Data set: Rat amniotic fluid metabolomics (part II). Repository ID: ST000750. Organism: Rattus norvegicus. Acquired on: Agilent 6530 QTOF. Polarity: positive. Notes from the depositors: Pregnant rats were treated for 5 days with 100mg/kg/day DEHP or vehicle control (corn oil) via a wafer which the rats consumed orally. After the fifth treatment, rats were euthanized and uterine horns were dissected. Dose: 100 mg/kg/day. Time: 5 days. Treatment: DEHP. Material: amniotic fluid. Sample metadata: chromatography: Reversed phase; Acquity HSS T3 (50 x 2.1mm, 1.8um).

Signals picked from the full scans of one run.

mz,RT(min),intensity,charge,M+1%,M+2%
96.967,5.55,1.8e3,-,-,-
197.131,5.58,8.3e3,1,13,-
151.037,5.59,2.5e3,-,-,-
136.046,5.59,1.8e3,-,-,-
143.035,5.63,2.0e3,-,-,-
85.044,5.63,1.9e3,-,-,-
136.043,5.64,1.8e3,-,-,-
281.101,5.65,1.9e3,-,-,-
537.252,5.66,2.2e3,2,77,-
537.504,5.67,2.3e3,-,-,-
86.098,5.68,2.3e3,-,-,-
537.256,5.68,1.8e3,1,30,-
144.000,5.68,3.4e3,-,-,-
132.103,5.69,4.8e3,1,14,-
212.085,5.72,1.6e3,-,-,-
178.121,5.76,1.9e3,-,-,-
334.141,5.78,5.2e3,1,20,-
144.987,5.78,1.9e3,-,-,-
185.000,5.82,2.1e3,-,-,-
194.119,5.83,4.0e3,-,-,-
85.043,5.83,2.2e3,-,-,-
136.042,5.85,1.9e3,-,-,-
222.959,5.88,2.1e3,-,-,-
923.013,5.90,2.1e3,-,-,-
170.990,5.94,1.9e3,-,-,-
423.261,5.98,3.1e3,1,32,-
305.158,6.01,6.8e3,1,13,-
143.999,6.03,3.2e3,-,-,-
170.989,6.05,1.9e3,-,-,-
184.996,6.07,2.1e3,-,-,-
211.095,6.08,1.8e3,-,-,-
213.110,6.11,1.8e3,-,-,-
115.957,6.16,1.7e3,-,-,-
129.984,6.22,4.0e3,-,-,-
162.539,6.25,2.1e3,2,26,-
85.044,6.26,2.1e3,-,-,-
245.096,6.27,6.6e3,-,-,-
267.082,6.28,2.9e3,-,-,-
203.139,6.30,2.9e3,-,-,-
134.040,6.31,1.9e3,-,-,-
160.134,6.33,4.3e3,-,-,-
184.998,6.33,2.4e3,-,-,-
385.127,6.36,3.3e3,1,25,-
171.099,6.37,3.5e3,-,-,-
136.042,6.40,1.8e3,-,-,-
170.989,6.43,1.9e3,-,-,-
129.980,6.46,3.4e3,-,-,-
233.091,6.47,2.2e3,-,-,-
185.128,6.49,2.6e3,-,-,-
267.166,6.54,1.9e3,-,-,-
149.004,6.57,1.9e3,-,-,-
136.043,6.59,1.9e3,-,-,-
369.132,6.60,4.6e3,1,25,-
329.140,6.60,3.7e3,-,-,-
234.079,6.60,2.0e3,-,-,-
311.129,6.60,1.7e3,1,33,-
182.566,6.61,3.4e3,-,-,-
283.133,6.61,1.7e3,-,-,-
127.557,6.62,5.0e3,-,-,-
259.087,6.62,4.8e3,-,-,-
155.037,6.62,2.7e3,1,20,-
139.112,6.63,8.2e3,1,11,-
118.553,6.63,2.8e3,-,-,-
59.051,6.63,2.3e3,-,-,-
400.152,6.63,1.7e3,-,-,-
371.242,6.63,2.3e3,-,-,-
83.050,6.63,1.8e3,-,-,-
109.548,6.63,1.8e3,-,-,-
128.070,6.63,1.6e3,-,-,-
127.984,6.64,2.0e3,-,-,-
263.127,6.68,2.3e3,-,-,-
239.061,6.69,1.8e3,-,-,-
144.986,6.71,1.9e3,-,-,-
285.072,6.73,1.8e3,-,-,-
183.063,6.73,4.0e3,1,13,-
143.034,6.75,2.1e3,-,-,-
178.123,6.77,1.8e3,-,-,-
136.041,6.78,2.0e3,-,-,-
196.095,6.79,1.7e3,-,-,-
184.996,6.82,2.6e3,-,-,-
246.020,6.83,3.1e3,-,-,-
255.128,6.87,6.4e3,1,21,-
123.004,6.88,2.3e3,-,-,-
149.003,6.88,2.3e3,-,-,-
143.996,6.93,3.6e3,-,-,-
207.100,6.93,2.9e3,-,-,-
197.115,6.93,1.7e3,-,-,-
170.992,6.96,1.7e3,-,-,-
215.127,6.98,2.3e3,-,-,-
144.983,7.02,1.8e3,-,-,-
349.184,7.03,7.3e3,1,18,-
260.186,7.03,3.6e3,-,-,-
184.995,7.03,2.5e3,-,-,-
297.138,7.06,3.6e3,1,25,-
116.070,7.06,1.8e3,-,-,-
222.960,7.07,1.7e3,-,-,-
299.154,7.08,3.7e3,1,24,-
116.030,7.12,2.5e3,-,-,-
174.112,7.13,2.7e3,-,-,-
196.095,7.14,3.7e3,-,-,-
